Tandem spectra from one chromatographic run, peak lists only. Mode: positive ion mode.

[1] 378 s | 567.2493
Large, 15-100%: 247.2422, 265.2542, 284.3046, 294.0614, 295.0719, 311.2950, 368.3515, 369.3566, 567.2417 | Small, 0-15%: 266.0623, 266.2606, 286.1773, 328.3328, 529.4961

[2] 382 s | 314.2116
Large, 15-100%: 146.0574, 159.0672, 174.0529, 175.0602, 312.3629, 314.2100 | Small, 0-15%: 79.0441, 172.0853, 176.0653, 184.0706, 190.0860, 212.0760, 217.0918, 296.3282

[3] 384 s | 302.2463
Large, 15-100%: 286.2117, 287.2224, 302.2469 | Small, 0-15%: 91.0514, 146.0577, 162.0699, 172.0790, 173.0755, 175.0620, 188.0613, 202.0895, 212.2415, 245.1814, 300.2156

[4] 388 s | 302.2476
Large, 15-100%: 91.0513, 146.0543, 186.0822, 212.2377, 286.2129, 300.1963, 302.2460 | Small, 0-15%: 104.0503, 156.0888, 175.1275, 189.0765, 198.0862, 258.1537, 287.2258

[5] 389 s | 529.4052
Large, 15-100%: 272.1961, 529.4011 | Small, 0-15%: 171.0603, 208.2152, 211.1410, 229.1536, 261.1631, 382.2505, 387.3268, 423.2480, 447.3024, 481.3736, 526.3458, 527.2912

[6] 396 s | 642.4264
Large, 15-100%: 642.4308 | Small, 0-15%: 146.0852, 191.0626, 199.0923, 221.1298, 228.1033, 246.1305, 259.1482, 260.1699, 287.1936, 331.1678, 353.2927, 385.2475, 542.7628

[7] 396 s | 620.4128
Large, 15-100%: 288.1973, 620.4108 | Small, 0-15%: 73.0261, 113.1281, 188.1137, 221.1393, 286.1683, 305.1855, 318.6791, 334.2838, 477.3546, 527.3264, 613.3260, 617.6486

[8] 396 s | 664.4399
Large, 15-100%: 286.1760, 664.4453 | Small, 0-15%: 131.8655, 144.0814, 166.0868, 266.2454, 288.1934, 328.2281, 375.1927, 551.2003, 562.0881, 596.3237, 661.5042

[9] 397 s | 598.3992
Large, 15-100%: 314.2039, 581.3671, 598.4016 | Small, 0-15%: 252.0962, 288.2042, 296.2007, 300.0924, 301.0981, 323.2010, 343.1287, 385.2350, 481.4438, 579.3892, 596.2758

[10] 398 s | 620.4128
Large, 15-100%: 620.4104 | Small, 0-15%: 226.9493, 233.1073, 252.0656, 260.1648, 286.1887, 291.1605, 333.1890, 359.2894, 378.2854, 378.3969, 379.2033, 449.8268, 528.6735

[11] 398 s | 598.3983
Large, 15-100%: 596.2868, 598.3936 | Small, 0-15%: 80.0559, 122.0637, 176.0609, 243.1313, 260.1591, 285.1339, 295.1439, 296.2180, 314.2087, 332.1044, 527.3553, 581.3630

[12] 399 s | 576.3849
Large, 15-100%: 288.1915, 576.3853 | Small, 0-15%: 186.0560, 200.0827, 251.0849, 270.1884, 286.1677, 287.1826, 314.0985, 314.2154, 409.3200, 410.3007, 543.2802, 555.3355

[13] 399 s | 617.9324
Large, 15-100%: 89.0553, 159.0652, 174.0494, 188.0961, 219.0776, 235.8206, 295.1768, 307.0107, 310.3030, 315.2292, 316.1352, 323.2008, 343.1638, 437.1955

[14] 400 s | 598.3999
Large, 15-100%: 598.3993 | Small, 0-15%: 144.0809, 258.1872, 260.1597, 286.1826, 297.2055, 298.2197, 310.3472, 333.1765, 411.2108, 498.2922, 553.7155, 581.3933, 596.2897

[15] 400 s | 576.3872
Large, 15-100%: 576.3843 | Small, 0-15%: 102.0636, 117.0940, 160.0712, 169.0815, 203.1050, 258.1325, 274.1549, 286.1925, 288.1873, 289.2054, 291.1054, 556.3630, 574.4963

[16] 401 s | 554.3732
Large, 15-100%: 554.3690 | Small, 0-15%: 216.9125, 228.1314, 239.1274, 272.1954, 300.2350, 377.1991, 401.3371, 453.3339, 495.9554, 538.5223, 550.6301, 551.3959, 551.6117

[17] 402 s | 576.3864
Large, 15-100%: 576.3842 | Small, 0-15%: 118.0133, 177.1066, 242.9901, 275.1165, 279.1168, 288.1877, 289.1841, 299.0438, 314.2224, 420.2498, 445.1879, 519.2186, 558.1949

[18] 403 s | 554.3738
Large, 15-100%: 554.3719 | Small, 0-15%: 133.0978, 270.1909, 298.3388, 551.3875, 551.6440

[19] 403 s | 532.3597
Large, 15-100%: 532.3549 | Small, 0-15%: 158.9766, 174.1081, 221.1294, 291.0732, 311.1229, 321.8726, 329.2445, 330.2515

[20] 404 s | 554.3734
Large, 15-100%: 554.3726 | Small, 0-15%: 153.1246, 166.0949, 208.0772, 221.1296, 286.1828, 329.1292, 339.1256, 354.3528, 372.8378, 551.4371, 551.6236, 552.3885, 552.5732

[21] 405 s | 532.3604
Large, 15-100%: 532.3599 | Small, 0-15%: 133.0538, 148.0329, 153.1009, 159.0651, 220.0882, 224.1349, 247.0511, 265.2684, 277.1610, 297.1732, 329.2448, 350.1180, 489.2790

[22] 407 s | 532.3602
Large, 15-100%: 532.3608 | Small, 0-15%: 177.1068, 229.1535, 244.1741, 260.1647, 272.2065, 274.1344, 275.1907, 329.2296, 347.1901, 371.2027, 403.2685, 473.3934, 489.2790

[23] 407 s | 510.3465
Large, 15-100%: 510.3398 | Small, 0-15%: 123.0798, 130.1582, 133.0905, 244.1641, 326.1639, 393.1566, 417.3022, 463.3647, 467.3270, 471.3708, 495.3888, 507.3391, 508.3255

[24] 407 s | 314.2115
Large, 15-100%: 146.0594, 147.0574, 159.0637, 174.0506, 175.0608, 176.0603, 186.0519, 188.0695, 189.0781, 215.1423, 230.1255, 260.0516, 312.1995, 312.3682

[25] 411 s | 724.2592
Large, 15-100%: 683.2352, 684.2424, 685.2331 | Small, 0-15%: 286.1789, 359.0374, 399.0839, 415.1123, 417.1024, 433.1154, 667.2028, 668.2159, 685.4431, 686.2360, 721.3605

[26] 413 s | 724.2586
Large, 15-100%: 683.2307, 684.2396, 685.2299, 685.4451, 686.2283 | Small, 0-15%: 226.9535, 381.0691, 399.0792, 401.0844, 667.2105, 669.1945, 686.4425, 703.2444, 721.3546

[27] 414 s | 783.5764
Large, 15-100%: 393.2984, 394.3034, 413.2674 | Small, 0-15%: 189.0123, 281.1750, 301.1459, 414.2714, 415.2717

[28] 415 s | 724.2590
Large, 15-100%: 683.2316, 684.2364, 685.2308, 685.4329, 686.4382 | Small, 0-15%: 226.9513, 279.1127, 359.0488, 415.1082, 549.2254, 667.2029, 668.1888, 669.1934, 686.2379

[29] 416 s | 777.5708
Large, 15-100%: 260.1612, 777.5683 | Small, 0-15%: 110.0577, 261.1726, 262.1735, 263.1549, 286.1805, 288.1979, 289.1790, 301.1311, 314.1963, 353.1900, 371.2028, 614.0575

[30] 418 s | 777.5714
Large, 15-100%: 260.1675, 261.1633, 286.1821, 287.1818, 288.2015, 777.5638 | Small, 0-15%: 129.9839, 163.9988, 192.0684, 198.0864, 367.3571, 437.3091, 442.3359, 639.5096

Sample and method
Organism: Pseudomonas aeruginosa
Mass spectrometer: microTOF LC
Genotype: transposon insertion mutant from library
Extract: ethyl acetate/methanol
Strain: PA14
Dataset: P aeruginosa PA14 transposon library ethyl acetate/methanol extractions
